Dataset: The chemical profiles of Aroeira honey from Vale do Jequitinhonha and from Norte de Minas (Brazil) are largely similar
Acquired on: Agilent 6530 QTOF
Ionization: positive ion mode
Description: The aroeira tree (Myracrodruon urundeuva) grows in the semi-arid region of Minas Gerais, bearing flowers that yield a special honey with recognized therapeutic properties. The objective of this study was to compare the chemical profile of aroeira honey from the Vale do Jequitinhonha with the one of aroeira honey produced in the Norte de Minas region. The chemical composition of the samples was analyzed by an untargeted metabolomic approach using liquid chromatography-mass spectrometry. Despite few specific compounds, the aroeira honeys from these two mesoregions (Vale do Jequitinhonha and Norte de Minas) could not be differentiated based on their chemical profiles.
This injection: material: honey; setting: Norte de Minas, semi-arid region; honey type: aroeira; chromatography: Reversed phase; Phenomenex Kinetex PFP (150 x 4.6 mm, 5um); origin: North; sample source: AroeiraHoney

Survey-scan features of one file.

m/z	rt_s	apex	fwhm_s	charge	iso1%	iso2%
252.830	71	1.5e3	2	-	-	-
508.828	71	1.1e3	3	-	-	-
149.906	71	1.0e3	6	-	-	-
108.914	71	9.7e2	3	-	-	-
165.902	71	2.0e3	4	-	-	-
331.320	71	1.5e3	5	-	-	-
441.299	71	9.8e2	3	-	-	-
241.946	72	1.7e3	4	-	-	-
105.035	72	1.1e3	4	-	-	-
162.064	72	9.3e2	9	-	-	-
118.087	73	2.7e3	33	-	-	-
122.096	74	3.4e3	3	-	-	-
371.318	74	1.7e3	5	-	-	-
111.044	74	1.7e3	10	-	-	-
297.240	74	1.4e3	9	-	-	-
302.144	74	3.5e3	5	1	26	-
129.055	74	1.7e3	19	-	-	-
113.060	74	1.4e3	6	-	-	-
235.169	74	1.4e3	6	-	-	-
124.040	74	1.3e3	7	-	-	-
213.185	74	1.2e3	7	-	-	-
271.202	74	9.7e2	5	-	-	-
271.264	74	9.2e2	6	-	-	-
297.237	75	1.5e3	4	-	-	-
329.173	75	1.3e3	13	-	-	-
315.157	75	1.0e3	5	-	-	-
285.219	75	9.7e2	2	-	-	-
255.268	75	9.6e2	6	-	-	-
273.184	75	2.0e3	15	-	-	-
105.070	75	1.5e3	8	-	-	-
105.033	75	1.3e3	6	-	-	-
161.096	75	1.1e3	6	-	-	-
257.190	75	1.0e3	5	-	-	-
102.013	75	9.9e2	5	-	-	-
123.118	75	9.8e2	7	-	-	-
101.058	75	9.5e2	5	-	-	-
179.071	76	1.7e3	15	-	-	-
110.009	76	1.0e3	6	-	-	-
279.160	76	2.6e3	36	-	-	-
244.941	76	1.5e3	22	-	-	-
273.221	76	1.2e3	8	-	-	-
161.060	77	3.5e3	25	-	-	-
135.080	77	1.2e3	8	-	-	-
114.066	77	1.2e3	7	-	-	-
221.115	77	1.0e3	5	-	-	-
263.239	77	9.5e2	5	-	-	-
419.316	77	2.0e3	26	-	-	-
115.039	78	1.3e3	12	-	-	-
271.206	78	1.1e3	15	-	-	-
174.991	78	1.0e3	8	-	-	-
121.099	78	9.1e2	4	-	-	-
133.065	79	1.2e3	12	-	-	-
392.288	79	1.8e3	41	-	-	-
331.323	79	1.5e3	6	-	-	-
125.024	79	1.3e3	5	-	-	-
193.931	79	1.1e3	5	-	-	-
101.060	80	1.3e3	9	-	-	-
207.031	80	9.8e2	6	-	-	-
126.967	80	9.4e2	10	-	-	-
250.087	81	1.9e3	12	-	-	-
106.991	81	9.5e2	10	-	-	-
109.028	81	2.9e3	9	-	-	-
447.344	81	1.0e3	8	-	-	-
167.034	82	2.6e3	43	-	-	-
109.944	82	1.9e3	4	-	-	-
157.009	82	9.2e2	17	-	-	-
263.237	83	9.2e2	9	-	-	-
104.009	83	1.7e3	10	-	-	-
122.097	84	1.7e3	5	-	-	-
110.975	84	1.4e3	12	-	-	-
441.802	84	1.2e3	46	-	-	-
102.944	84	1.1e3	5	-	-	-
219.046	85	1.1e3	13	-	-	-
115.040	86	9.2e2	21	-	-	-
295.262	87	9.2e2	6	-	-	-
141.003	87	1.4e3	13	-	-	-
297.243	87	1.2e3	9	-	-	-
110.008	88	1.3e3	18	-	-	-
121.099	88	1.2e3	9	-	-	-
331.319	88	1.2e3	34	-	-	-
244.944	89	1.5e3	7	-	-	-
126.967	89	1.1e3	31	-	-	-
116.934	90	9.4e2	4	-	-	-
198.930	91	1.3e3	13	-	-	-
154.977	92	1.0e3	6	-	-	-
124.963	93	9.4e2	28	-	-	-
234.150	93	1.4e3	34	-	-	-
106.972	94	1.1e3	4	-	-	-
422.327	94	9.9e2	28	-	-	-
233.136	94	9.2e2	5	-	-	-
250.087	94	1.5e3	19	-	-	-
142.951	94	9.8e2	13	-	-	-
353.303	95	1.6e3	42	-	-	-
101.062	95	9.8e2	9	-	-	-
107.069	96	2.0e3	3	-	-	-
125.928	96	1.5e3	3	-	-	-
158.097	96	9.8e2	3	-	-	-
109.944	97	2.0e3	3	-	-	-
107.085	97	1.2e3	4	-	-	-
113.062	97	1.2e3	3	-	-	-
127.072	97	1.2e3	15	-	-	-
271.262	97	1.0e3	6	-	-	-
315.157	97	2.0e3	4	-	-	-
122.967	97	2.0e3	5	-	-	-
297.241	97	1.8e3	7	-	-	-
141.003	98	1.4e3	39	-	-	-
273.185	98	2.0e3	9	-	-	-
216.122	98	9.4e2	10	-	-	-
174.993	98	9.4e2	4	-	-	-
121.098	98	9.2e2	5	-	-	-
273.220	99	9.3e2	11	-	-	-
123.116	100	9.8e2	12	-	-	-
152.058	100	9.5e2	8	-	-	-
109.029	100	2.6e3	8	-	-	-
943.990	100	9.4e2	10	-	-	-
203.053	101	3.3e3	18	-	-	-
135.080	101	1.2e3	6	-	-	-
341.267	101	9.2e2	13	-	-	-
110.071	102	1.6e3	25	-	-	-
115.039	104	9.2e2	5	-	-	-
244.942	104	1.7e3	17	-	-	-
100.933	105	2.2e3	16	-	-	-
120.906	105	1.0e3	7	-	-	-
429.245	105	9.3e2	4	-	-	-
122.098	106	2.2e3	3	-	-	-
279.158	106	2.2e3	6	-	-	-
109.944	106	1.9e3	4	-	-	-
107.071	106	1.3e3	4	-	-	-
271.205	106	1.2e3	25	-	-	-
113.060	106	1.0e3	5	-	-	-
207.035	107	1.2e3	5	-	-	-
109.029	108	2.5e3	9	-	-	-
152.980	108	1.6e3	50	-	-	-
127.039	109	2.2e3	8	-	-	-
175.921	109	9.4e2	8	-	-	-
140.958	110	1.9e3	4	-	-	-
241.944	110	2.0e3	29	-	-	-
102.947	111	1.1e3	11	-	-	-
127.074	112	1.1e3	13	-	-	-
216.944	114	9.8e2	9	-	-	-
125.928	114	1.6e3	3	-	-	-
107.086	114	1.4e3	6	-	-	-
132.004	114	1.1e3	10	-	-	-
109.944	115	2.0e3	4	-	-	-
315.157	115	1.9e3	5	-	-	-
109.102	115	1.6e3	7	-	-	-
271.262	115	1.3e3	4	-	-	-
142.906	115	1.1e3	9	-	-	-
245.079	115	1.0e3	4	-	-	-
285.221	115	9.9e2	17	-	-	-
363.112	115	9.6e2	3	-	-	-
122.967	115	2.0e3	9	-	-	-
255.269	115	1.2e3	8	-	-	-
124.040	115	1.2e3	5	-	-	-
313.178	115	1.0e3	19	-	-	-
259.203	116	1.3e3	3	-	-	-
151.028	116	1.2e3	7	-	-	-
250.089	116	1.3e3	5	-	-	-
145.122	117	1.2e3	7	-	-	-
279.160	117	2.7e3	17	-	-	-
179.070	117	1.8e3	11	-	-	-
943.992	117	1.2e3	8	-	-	-
198.931	118	1.3e3	17	-	-	-
394.299	118	1.0e3	4	-	-	-
414.273	118	1.9e3	4	-	-	-
141.959	119	1.1e3	8	-	-	-
243.942	119	1.0e3	15	-	-	-
250.086	119	1.4e3	14	-	-	-
331.317	119	1.0e3	15	-	-	-
244.940	120	1.5e3	9	-	-	-
429.240	120	1.2e3	24	-	-	-
101.060	120	1.1e3	18	-	-	-
193.931	120	1.2e3	9	-	-	-
138.964	121	3.3e3	47	-	-	-
175.919	121	9.6e2	4	-	-	-
240.943	121	2.7e3	63	-	-	-
275.236	121	9.1e2	11	-	-	-
122.054	122	1.5e3	20	-	-	-
116.931	122	1.7e3	27	-	-	-
134.942	122	1.2e3	6	-	-	-
259.201	123	1.1e3	3	-	-	-
163.038	123	9.7e2	5	-	-	-
307.198	123	9.5e2	8	-	-	-
124.041	123	9.5e2	5	-	-	-
122.096	123	3.2e3	3	-	-	-
109.944	123	2.0e3	3	-	-	-
105.033	123	1.6e3	4	-	-	-
579.295	123	1.3e3	2	-	-	-
255.266	123	1.3e3	7	-	-	-
125.927	123	1.1e3	3	-	-	-
235.206	123	9.5e2	4	-	-	-
315.157	124	2.5e3	5	-	-	-
329.172	124	2.3e3	5	-	-	-
317.113	124	1.2e3	3	-	-	-
325.271	124	1.2e3	14	-	-	-
207.033	124	9.8e2	9	-	-	-
303.269	124	9.7e2	3	-	-	-
161.980	124	2.7e3	5	-	-	-
113.061	124	1.2e3	8	-	-	-
239.018	124	1.0e3	5	-	-	-
